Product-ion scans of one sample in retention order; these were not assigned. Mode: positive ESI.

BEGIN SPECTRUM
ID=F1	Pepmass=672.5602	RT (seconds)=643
Ion m/z,Relative
90.0092,3
108.0224,17
334.3029,6
352.3132,100
353.3159,29
354.3195,4
358.3023,4
398.3026,4
416.3138,32
417.3177,10
418.3156,4
422.3017,13
612.5317,12
669.5219,6
669.5696,4
670.5217,2
670.5688,2
END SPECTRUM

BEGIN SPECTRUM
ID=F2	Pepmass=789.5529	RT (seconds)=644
Ion m/z,Relative
207.0846,2
224.1852,1
233.0674,4
235.0840,2
251.0794,4
261.0638,3
269.0906,1
279.0752,19
280.0796,3
297.0867,16
298.0905,4
353.1530,3
617.4002,6
618.4070,3
677.4290,4
678.4290,1
729.5307,10
730.5388,6
731.5374,3
786.5891,9
787.5923,7
789.5506,100
END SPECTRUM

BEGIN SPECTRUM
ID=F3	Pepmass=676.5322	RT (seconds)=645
Ion m/z,Relative
108.0235,4
150.0678,3
352.3135,17
353.3163,14
354.3179,3
358.2988,16
359.3031,3
416.3149,5
417.3201,9
418.2695,2
422.3006,33
423.3029,6
424.3010,6
605.5225,4
606.5493,6
609.4509,2
609.4899,3
612.5344,31
613.5380,16
673.5042,9
674.5256,9
676.5321,100
END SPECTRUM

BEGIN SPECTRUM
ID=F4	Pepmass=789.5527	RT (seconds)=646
Ion m/z,Relative
205.0698,3
233.0663,8
251.0776,4
261.0650,3
279.0760,34
280.0786,4
297.0867,20
298.0882,3
353.1494,4
421.2506,2
422.2503,2
531.3593,2
617.3968,3
618.4072,2
677.4252,4
678.4429,2
729.5289,8
730.5336,4
731.5437,2
786.5977,6
787.5918,4
789.5519,100
END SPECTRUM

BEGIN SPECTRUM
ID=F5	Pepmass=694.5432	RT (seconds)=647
Ion m/z,Relative
93.0436,1
152.0483,1
163.1269,1
166.0648,1
177.1105,1
181.0285,1
374.2958,12
375.2978,4
376.3035,1
438.2975,35
439.3004,12
440.2926,2
459.4134,1
559.5038,1
560.5114,1
623.5019,1
630.5461,27
631.5455,10
632.5459,1
691.5204,6
692.5242,6
694.5436,100
END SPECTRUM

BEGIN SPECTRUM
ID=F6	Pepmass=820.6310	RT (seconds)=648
Ion m/z,Relative
539.2665,1
753.5559,1
817.5698,1
818.5637,1
818.6541,1
820.6320,100
END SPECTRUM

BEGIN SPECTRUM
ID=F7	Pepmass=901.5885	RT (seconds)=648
Ion m/z,Relative
531.2377,10
537.2458,8
538.2543,8
559.2364,7
563.2640,12
564.2680,4
565.2455,7
566.2537,6
591.2598,100
592.2631,42
593.2681,8
607.2571,7
609.2393,4
622.2772,8
623.2841,29
624.2875,13
625.2646,24
626.2695,8
869.5604,14
870.5675,11
885.5605,4
901.5859,25
END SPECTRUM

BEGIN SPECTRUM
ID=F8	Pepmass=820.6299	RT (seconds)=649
Ion m/z,Relative
496.3200,1
539.2679,1
817.5669,1
818.5873,1
820.6310,100
END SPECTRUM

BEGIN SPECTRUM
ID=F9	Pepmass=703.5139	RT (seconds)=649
Ion m/z,Relative
190.1088,1
245.1070,1
286.1328,1
304.1436,2
322.1567,3
350.1519,1
422.2503,1
434.2870,2
444.2870,1
447.2431,1
462.2831,1
463.2910,1
479.2593,4
480.2601,2
535.3224,1
574.4085,1
591.3845,14
592.3894,4
593.3926,1
700.5527,2
701.5541,2
703.5142,100
END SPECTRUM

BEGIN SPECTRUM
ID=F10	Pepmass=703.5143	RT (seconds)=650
Ion m/z,Relative
286.1323,1
304.1445,1
322.1546,1
350.1530,1
434.2809,1
462.2809,1
479.2582,4
480.2656,1
517.3057,1
535.3229,1
591.3865,16
592.3895,6
593.3882,1
647.4512,1
700.5492,1
701.5667,2
703.5137,100
END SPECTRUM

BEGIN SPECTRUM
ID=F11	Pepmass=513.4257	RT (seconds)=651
Ion m/z,Relative
81.0042,2
85.0010,2
123.0544,2
256.2497,7
271.0676,2
283.2537,6
325.1483,2
356.3785,8
357.3874,3
511.2842,2
513.4247,100
END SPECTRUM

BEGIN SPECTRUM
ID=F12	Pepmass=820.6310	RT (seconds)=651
Ion m/z,Relative
85.0740,1
128.1203,1
193.0634,1
302.1361,1
339.2809,1
348.1393,1
418.2440,1
496.3252,1
517.3874,3
539.2599,3
586.5102,1
652.4341,1
686.5391,1
752.5556,2
753.5701,2
759.5399,1
763.5201,1
764.5186,1
817.5547,3
818.5627,1
818.6633,2
820.6293,100
END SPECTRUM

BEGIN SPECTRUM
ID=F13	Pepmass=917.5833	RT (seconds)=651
Ion m/z,Relative
551.2629,100
552.2703,57
553.2746,14
579.2582,4
606.2434,3
607.2524,5
638.2697,5
639.2799,44
640.2858,21
641.2809,9
830.5744,11
831.5710,6
858.5820,2
885.5564,3
886.5745,4
914.6500,3
917.5854,66
END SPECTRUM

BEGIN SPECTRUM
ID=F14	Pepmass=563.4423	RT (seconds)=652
Ion m/z,Relative
91.0264,4
93.0428,4
105.0440,7
107.0599,5
109.0744,4
119.0615,14
121.0767,4
133.0791,8
135.0937,4
145.0789,5
147.0947,5
149.0754,4
161.1129,43
162.1161,5
173.1148,4
189.1469,7
262.2401,25
263.2424,5
280.2508,5
307.1929,79
308.1965,23
563.4426,100
END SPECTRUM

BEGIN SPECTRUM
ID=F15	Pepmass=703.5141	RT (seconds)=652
Ion m/z,Relative
190.1046,1
217.1083,1
228.1804,1
245.1037,1
286.1320,2
304.1414,1
305.1445,1
322.1571,3
350.1533,2
434.2843,1
461.2468,1
462.2867,2
463.2829,1
479.2573,4
480.2602,1
591.3865,15
592.3903,5
593.3940,1
700.5516,2
700.6202,1
701.5692,3
703.5142,100
END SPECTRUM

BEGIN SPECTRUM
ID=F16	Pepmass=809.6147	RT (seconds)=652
Ion m/z,Relative
527.3548,2
806.6181,1
809.6144,100
END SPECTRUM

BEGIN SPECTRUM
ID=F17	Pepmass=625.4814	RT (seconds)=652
Ion m/z,Relative
279.2165,4
309.2086,84
310.2125,17
311.2179,3
331.9449,2
369.2349,8
393.9655,4
413.9704,2
415.9681,3
455.9832,3
475.9896,4
477.9858,8
540.0039,20
541.0067,4
558.0135,4
565.4579,15
566.4627,5
567.4628,2
622.0283,100
623.0308,28
623.4633,4
625.4792,5
END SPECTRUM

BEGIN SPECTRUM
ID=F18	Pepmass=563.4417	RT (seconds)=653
Ion m/z,Relative
93.0418,3
95.0581,3
105.0443,7
107.0593,3
109.0764,3
119.0616,15
121.0772,7
123.0566,3
133.0792,9
135.0939,3
145.0796,5
147.0958,4
149.0753,3
159.0971,4
161.1120,37
162.1164,7
189.1457,3
267.1980,3
307.1930,78
308.1970,17
325.2045,3
563.4412,100
END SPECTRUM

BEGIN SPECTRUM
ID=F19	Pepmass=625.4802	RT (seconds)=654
Ion m/z,Relative
84.9999,3
279.2170,5
309.2091,72
310.2132,15
351.9481,3
369.2342,5
393.9644,3
413.9710,2
415.9715,2
455.9828,2
475.9918,3
477.9854,7
540.0023,13
541.0052,3
555.4292,2
558.0154,4
565.4583,19
566.4645,6
622.0279,100
623.0313,28
623.4662,2
625.4823,6
END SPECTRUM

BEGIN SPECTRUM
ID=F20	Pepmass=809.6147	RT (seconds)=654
Ion m/z,Relative
527.3518,1
670.5453,1
753.5858,1
806.6141,1
807.5804,1
809.6147,100
END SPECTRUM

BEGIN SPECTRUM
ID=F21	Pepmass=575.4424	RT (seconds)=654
Ion m/z,Relative
95.0210,2
157.0817,1
177.1101,2
183.0972,2
196.0764,18
210.0961,3
237.0952,2
253.1318,1
263.1506,1
285.2096,2
307.1890,3
308.2010,3
309.2115,1
317.2003,2
336.3043,1
487.3952,2
548.4832,3
572.4706,3
573.3841,2
573.4724,4
573.5193,5
575.4424,100
END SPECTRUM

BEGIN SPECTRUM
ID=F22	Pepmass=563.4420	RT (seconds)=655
Ion m/z,Relative
95.0581,1
105.0433,2
107.0598,2
119.0615,4
121.0767,2
123.0556,1
133.0791,2
145.0788,2
147.0962,2
149.1136,1
159.0958,2
161.1123,11
162.1167,1
187.1273,2
189.1487,2
307.1928,26
308.1962,6
309.2001,1
560.5203,2
561.4420,1
561.5175,1
563.4417,100
END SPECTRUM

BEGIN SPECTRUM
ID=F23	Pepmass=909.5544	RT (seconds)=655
Ion m/z,Relative
511.2410,2
537.2233,30
538.2283,11
539.2310,2
555.2326,20
556.2383,8
569.2460,2
571.2469,2
581.2143,14
582.2181,5
587.2642,13
588.2611,5
599.2200,3
613.2416,20
614.2416,8
615.2509,2
628.2359,2
630.2451,3
631.2519,100
632.2564,36
633.2615,9
909.5555,95
END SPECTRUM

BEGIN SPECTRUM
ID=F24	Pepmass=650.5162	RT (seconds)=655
Ion m/z,Relative
137.0592,2
303.2238,1
330.2660,9
331.2716,3
332.2854,4
348.2795,1
365.2008,1
394.2689,20
395.2710,7
396.2725,2
397.2726,1
404.3055,1
563.4390,4
564.4459,2
586.5165,41
587.5197,14
588.5208,4
591.4745,1
635.4980,2
647.4418,2
648.5251,2
650.5163,100
END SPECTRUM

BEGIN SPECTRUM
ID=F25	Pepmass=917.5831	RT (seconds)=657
Ion m/z,Relative
503.2409,9
521.2525,7
552.2711,11
553.2744,4
565.2441,13
566.2484,5
579.2599,34
580.2643,16
581.2690,5
606.2485,8
607.2546,25
608.2593,11
639.2829,61
640.2847,27
641.2869,7
799.5558,8
800.5585,6
858.5699,5
885.5563,43
886.5612,29
887.5613,9
917.5831,100
END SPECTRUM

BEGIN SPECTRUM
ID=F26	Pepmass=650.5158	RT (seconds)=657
Ion m/z,Relative
144.0615,2
303.2145,2
330.2669,16
332.2845,3
348.2740,3
394.2284,2
394.2679,22
395.2760,8
516.4412,2
563.4391,9
564.4394,6
581.4454,3
586.5162,37
587.5212,17
588.5310,4
593.4853,2
635.4860,2
647.4366,4
647.5181,4
648.4562,3
648.5558,4
650.5171,100
END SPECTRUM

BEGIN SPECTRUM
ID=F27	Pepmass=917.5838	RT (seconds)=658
Ion m/z,Relative
503.2417,10
521.2530,7
552.2712,15
553.2755,5
565.2448,16
566.2452,7
579.2598,49
580.2639,21
581.2672,5
606.2462,8
607.2542,31
608.2567,12
639.2819,75
640.2845,32
641.2880,8
799.5547,9
800.5557,5
858.5684,5
885.5561,41
886.5606,27
887.5654,7
917.5833,100
END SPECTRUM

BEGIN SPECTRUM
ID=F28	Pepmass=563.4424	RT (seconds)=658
Ion m/z,Relative
93.0430,1
95.0578,1
119.0603,1
121.0766,1
131.0637,1
133.0788,2
135.0955,1
145.0791,1
147.0948,1
159.0965,1
161.1138,1
171.0994,1
173.1127,1
175.1320,1
189.1441,1
307.1933,20
308.1968,5
309.2071,1
560.5169,1
561.4522,1
561.5206,1
563.4417,100
END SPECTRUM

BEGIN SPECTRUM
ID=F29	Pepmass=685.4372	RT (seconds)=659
Ion m/z,Relative
685.4368,100
END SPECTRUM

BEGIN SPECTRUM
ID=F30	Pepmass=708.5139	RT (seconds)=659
Ion m/z,Relative
383.1362,2
439.2008,12
440.2004,5
495.2636,77
496.2670,27
497.2700,4
551.3271,100
552.3303,41
553.3337,7
607.3906,91
608.3945,41
609.3972,7
663.4537,74
664.4579,35
665.4628,8
708.5073,2
END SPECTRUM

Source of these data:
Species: Sarcophyton glaucum
MS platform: maXis
Sample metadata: material: soft coral tissue, dried; extract: dichloromethane-methanol (1:1); genotype: clade F; method: C18 reverse phase, ESI positive, maXis; latitude and longitude as deposited: 7.18 N, 134.36 E
Data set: Sarcophyton coral samples from Palau
Tags: coral
